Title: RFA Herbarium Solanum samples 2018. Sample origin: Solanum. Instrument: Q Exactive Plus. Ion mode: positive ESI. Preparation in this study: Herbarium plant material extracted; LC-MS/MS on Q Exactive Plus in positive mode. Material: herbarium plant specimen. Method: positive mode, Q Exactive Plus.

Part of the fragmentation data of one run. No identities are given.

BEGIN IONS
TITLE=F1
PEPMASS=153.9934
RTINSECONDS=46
71.941 58
89.951 6
102.022 3
109.959 3
112.967 100
130.017 9
130.977 37
131.020 10
149.031 2
END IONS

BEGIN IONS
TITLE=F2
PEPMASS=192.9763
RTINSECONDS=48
100.025 2
101.026 3
107.960 100
110.009 3
111.010 7
125.971 3
128.019 40
129.020 88
146.030 10
147.031 23
151.950 50
152.037 7
169.960 50
192.976 2
END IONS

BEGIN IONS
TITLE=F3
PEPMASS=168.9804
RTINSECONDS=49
86.993 2
100.025 7
105.004 3
110.009 11
118.035 4
128.019 100
146.030 28
151.035 4
END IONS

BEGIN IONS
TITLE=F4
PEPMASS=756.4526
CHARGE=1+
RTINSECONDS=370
69.010 12
204.131 4
213.063 5
237.000 4
288.204 4
738.436 14
756.451 100
END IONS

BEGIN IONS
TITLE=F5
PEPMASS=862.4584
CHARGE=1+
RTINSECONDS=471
96.995 11
260.974 5
657.421 5
800.269 5
862.458 100
END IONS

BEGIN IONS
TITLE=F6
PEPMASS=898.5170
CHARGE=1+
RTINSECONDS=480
71.050 11
82.900 6
85.029 17
148.865 6
185.990 7
688.333 7
798.146 6
864.889 6
880.489 13
898.510 100
END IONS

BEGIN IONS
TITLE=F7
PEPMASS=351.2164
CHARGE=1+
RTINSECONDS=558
67.969 5
83.050 3
99.045 12
109.065 6
127.075 3
133.101 4
135.080 4
153.091 16
175.112 4
183.102 7
193.122 11
205.123 4
211.133 29
233.153 6
251.164 7
315.195 9
333.205 17
351.214 100
END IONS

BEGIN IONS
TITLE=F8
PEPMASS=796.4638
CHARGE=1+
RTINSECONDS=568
166.848 2
221.081 15
253.196 4
345.946 2
396.327 2
572.884 2
778.452 21
796.462 100
END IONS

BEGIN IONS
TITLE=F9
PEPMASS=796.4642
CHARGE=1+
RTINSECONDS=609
97.003 6
164.117 3
221.080 13
778.453 19
796.464 100
END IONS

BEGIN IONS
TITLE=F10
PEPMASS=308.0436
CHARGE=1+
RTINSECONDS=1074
170.100 4
180.045 4
204.087 24
234.038 2
242.981 8
255.989 7
267.016 5
284.020 5
285.028 100
308.043 64
END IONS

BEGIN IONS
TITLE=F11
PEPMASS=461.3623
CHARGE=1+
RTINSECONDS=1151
57.071 20
69.070 20
81.070 25
83.086 25
95.086 30
97.101 22
109.101 19
111.117 20
139.075 41
151.075 19
167.070 32
177.091 64
237.112 40
263.273 23
397.346 26
425.341 41
443.352 100
461.368 82
END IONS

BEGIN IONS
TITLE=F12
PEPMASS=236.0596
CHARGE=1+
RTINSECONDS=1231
57.071 23
59.991 10
116.053 76
172.115 100
236.059 31
END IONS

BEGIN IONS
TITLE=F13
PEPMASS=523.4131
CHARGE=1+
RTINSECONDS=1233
71.086 1
76.922 1
81.070 2
95.086 2
107.085 1
108.000 1
109.102 1
121.101 1
135.117 2
203.177 1
237.075 1
249.146 1
311.389 1
436.084 1
457.184 1
505.401 1
523.413 100
END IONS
